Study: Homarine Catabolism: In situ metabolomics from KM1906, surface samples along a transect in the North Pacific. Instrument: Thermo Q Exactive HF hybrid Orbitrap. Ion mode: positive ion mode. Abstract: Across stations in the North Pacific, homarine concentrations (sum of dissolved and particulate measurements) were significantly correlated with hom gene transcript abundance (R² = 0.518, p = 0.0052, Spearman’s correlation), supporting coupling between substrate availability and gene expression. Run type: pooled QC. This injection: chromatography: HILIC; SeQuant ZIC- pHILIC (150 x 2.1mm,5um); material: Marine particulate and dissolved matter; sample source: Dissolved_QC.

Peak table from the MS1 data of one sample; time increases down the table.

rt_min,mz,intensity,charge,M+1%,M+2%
14.06,420.930,1.9e4,-,-,-
14.06,448.959,1.9e4,-,-,-
14.06,348.050,1.8e4,-,-,-
14.06,248.961,1.6e4,-,-,-
14.10,66.035,1.5e4,-,-,-
14.11,77.039,2.6e4,-,-,-
14.11,136.076,1.5e4,-,-,-
14.13,522.873,1.8e4,-,-,-
14.13,73.077,1.7e4,-,-,-
14.14,390.965,2.7e4,-,-,-
14.14,435.951,1.7e4,-,-,-
14.16,140.126,1.5e4,-,-,-
14.18,186.912,1.5e4,-,-,-
14.18,175.054,1.5e4,-,-,-
14.19,196.941,2.6e4,-,-,-
14.19,600.850,1.6e4,-,-,-
14.21,340.349,1.7e4,-,-,-
14.21,209.154,1.6e4,-,-,-
14.24,134.967,8.6e4,-,-,-
14.24,232.985,2.8e4,-,-,-
14.24,477.869,1.6e4,-,-,-
14.25,156.949,7.7e4,-,-,-
14.25,231.951,1.8e4,-,-,-
14.27,520.838,2.2e4,-,-,-
14.29,204.913,6.0e4,-,-,-
14.29,420.878,4.1e4,1,34,-
14.29,378.906,3.8e4,-,-,-
14.29,300.928,3.2e4,-,-,-
14.29,442.860,2.1e4,-,-,-
14.29,238.889,2.0e4,-,-,-
14.29,338.886,1.8e4,-,-,-
14.29,140.126,1.7e4,-,-,-
14.29,198.944,1.7e4,-,-,-
14.29,295.973,1.6e4,-,-,-
14.30,498.856,4.9e4,1,26,-
14.30,239.923,4.5e4,-,-,-
14.30,180.894,3.2e4,-,-,-
14.30,184.949,2.8e4,-,-,-
14.30,276.898,2.0e4,-,-,-
14.30,166.916,1.8e4,-,-,-
14.30,205.947,1.7e4,-,-,-
14.30,223.945,1.6e4,-,-,-
14.30,151.097,1.5e4,-,-,-
14.30,199.930,1.5e4,-,-,-
14.32,342.900,2.6e4,-,-,-
14.32,520.356,2.6e4,-,-,-
14.32,618.804,2.0e4,-,-,-
14.32,576.833,1.8e4,-,-,-
14.32,306.852,1.8e4,-,-,-
14.32,143.011,1.5e4,-,-,-
14.33,284.870,6.8e4,-,-,-
14.33,240.956,5.9e4,-,-,-
14.33,224.979,2.7e4,-,-,-
14.33,404.819,2.1e4,-,-,-
14.33,354.051,1.7e4,-,-,-
14.33,281.983,1.6e4,-,-,-
14.33,318.894,1.5e4,-,-,-
14.33,198.896,1.4e4,-,-,-
14.36,264.884,4.1e4,-,-,-
14.36,373.950,3.0e4,-,-,-
14.36,319.880,2.5e4,-,-,-
14.36,450.904,2.3e4,-,-,-
14.36,303.914,1.8e4,-,-,-
14.36,259.929,1.6e4,-,-,-
14.38,278.862,4.5e4,-,-,-
14.38,297.898,3.3e4,-,-,-
14.38,497.832,2.3e4,-,-,-
14.38,371.865,2.0e4,-,-,-
14.38,460.815,1.7e4,-,-,-
14.40,166.015,5.6e4,-,-,-
14.43,790.931,1.5e4,-,-,-
14.43,489.917,1.5e4,-,-,-
14.43,402.867,1.5e4,-,-,-
14.44,179.010,5.4e4,-,-,-
14.46,602.915,6.7e4,-,-,-
14.46,484.962,2.8e4,-,-,-
14.46,601.853,2.4e4,-,-,-
14.46,369.967,1.7e4,-,-,-
14.48,223.977,6.3e4,-,-,-
14.48,714.950,2.7e4,-,-,-
14.48,325.999,1.7e4,-,-,-
14.48,276.053,1.7e4,-,-,-
14.48,440.994,1.6e4,-,-,-
14.49,707.998,8.0e4,-,-,-
14.49,251.991,5.7e4,-,-,-
14.49,827.947,4.4e4,-,-,-
14.49,595.000,3.1e4,-,-,-
14.49,250.018,2.9e4,-,-,-
14.49,675.937,1.9e4,-,-,-
14.49,241.004,1.9e4,-,-,-
14.49,198.934,1.6e4,-,-,-
14.51,230.995,8.5e4,-,-,-
14.51,711.892,2.6e4,-,-,-
14.51,295.918,2.2e4,-,-,-
14.51,575.978,1.9e4,-,-,-
14.51,829.944,1.7e4,-,-,-
14.51,670.981,1.6e4,-,-,-
14.51,580.934,1.5e4,-,-,-
14.54,712.954,8.6e4,1,16,-
14.54,822.992,2.9e4,-,-,-
14.54,135.024,2.7e4,-,-,-
14.54,709.995,2.2e4,-,-,-
14.54,365.012,1.6e4,-,-,-
14.54,227.541,1.5e4,-,-,-
14.56,487.921,6.9e4,-,-,-
14.56,120.056,4.5e4,-,-,-
14.56,366.910,4.3e4,-,-,-
14.56,123.056,3.4e4,-,-,-
14.56,832.903,3.2e4,-,-,-
14.56,596.898,3.0e4,-,-,-
14.56,480.006,2.4e4,-,-,-
14.56,716.847,2.1e4,-,-,-
14.56,107.061,1.9e4,-,-,-
14.56,211.005,1.9e4,-,-,-
14.56,139.979,1.7e4,-,-,-
14.56,465.926,1.5e4,-,-,-
14.56,173.081,1.5e4,-,-,-
14.57,235.951,7.0e4,-,-,-
14.57,96.056,5.0e4,-,-,-
14.57,481.904,3.9e4,-,-,-
14.57,85.052,3.8e4,-,-,-
14.57,486.859,3.8e4,-,-,-
14.57,599.956,2.7e4,-,-,-
14.57,86.097,2.6e4,-,-,-
14.57,492.324,2.4e4,-,-,-
14.57,97.051,2.3e4,-,-,-
14.57,604.911,2.1e4,-,-,-
14.57,166.050,2.1e4,-,-,-
14.57,109.076,1.9e4,-,-,-
14.57,215.961,1.7e4,-,-,-
14.57,719.906,1.7e4,-,-,-
14.57,353.936,1.5e4,-,-,-
14.57,88.088,1.5e4,-,-,-
14.59,116.107,8.1e4,-,-,-
14.59,372.927,7.4e4,-,-,-
14.59,717.909,4.8e4,-,-,-
14.59,161.059,2.4e4,-,-,-
14.59,335.910,1.8e4,-,-,-
14.59,141.047,1.7e4,-,-,-
14.60,607.870,3.9e4,-,-,-
14.60,333.969,3.3e4,-,-,-
14.60,412.892,3.0e4,-,-,-
14.60,445.949,2.8e4,-,-,-
14.60,407.936,2.4e4,-,-,-
14.60,254.973,2.1e4,-,-,-
14.60,281.009,2.0e4,-,-,-
14.60,612.826,1.9e4,-,-,-
14.60,172.097,1.6e4,-,-,-
14.62,292.942,5.3e4,-,-,-
14.62,492.876,3.7e4,-,-,-
14.62,722.864,2.9e4,-,-,-
14.62,176.962,2.6e4,-,-,-
14.62,606.809,2.3e4,-,-,-
14.62,261.943,2.1e4,-,-,-
14.62,251.985,2.0e4,-,-,-
14.62,148.112,1.8e4,-,-,-
14.62,355.900,1.8e4,-,-,-
14.62,727.819,1.8e4,-,-,-
14.62,470.881,1.7e4,-,-,-
14.64,285.964,7.1e4,-,-,-
14.64,240.906,6.7e4,-,-,-
14.64,377.882,5.8e4,-,-,-
14.64,338.924,5.0e4,-,-,-
14.64,405.913,2.7e4,-,-,-
14.64,502.787,2.5e4,-,-,-
14.64,375.930,1.8e4,-,-,-
14.64,455.860,1.8e4,-,-,-
14.64,358.202,1.7e4,-,-,-
14.64,106.066,1.7e4,-,-,-
14.65,278.862,4.7e4,-,-,-
14.65,340.865,4.5e4,-,-,-
14.65,417.847,3.6e4,-,-,-
14.65,264.884,3.6e4,-,-,-
14.67,224.979,3.4e4,-,-,-
14.67,297.898,3.4e4,-,-,-
14.67,319.880,2.8e4,-,-,-
14.67,404.819,2.4e4,-,-,-
14.67,460.815,2.3e4,-,-,-
14.67,303.915,2.3e4,-,-,-
14.67,401.870,2.1e4,-,-,-
14.67,236.985,2.1e4,-,-,-
14.67,360.906,2.0e4,-,-,-
14.67,212.212,1.9e4,-,-,-
14.67,202.997,1.8e4,-,-,-
14.67,258.968,1.7e4,-,-,-
14.67,75.094,1.7e4,-,-,-
14.67,198.944,1.7e4,-,-,-
14.68,284.870,8.2e4,-,-,-
14.68,240.957,6.7e4,-,-,-
14.68,218.975,6.1e4,-,-,-
14.68,239.923,5.8e4,-,-,-
14.68,244.024,3.3e4,-,-,-
14.68,158.913,3.1e4,-,-,-
14.68,144.934,2.8e4,-,-,-
14.68,306.852,2.0e4,-,-,-
14.68,205.947,2.0e4,-,-,-
14.68,238.889,1.9e4,-,-,-
14.68,451.928,1.8e4,-,-,-
14.68,276.976,1.8e4,-,-,-
14.68,281.984,1.7e4,-,-,-
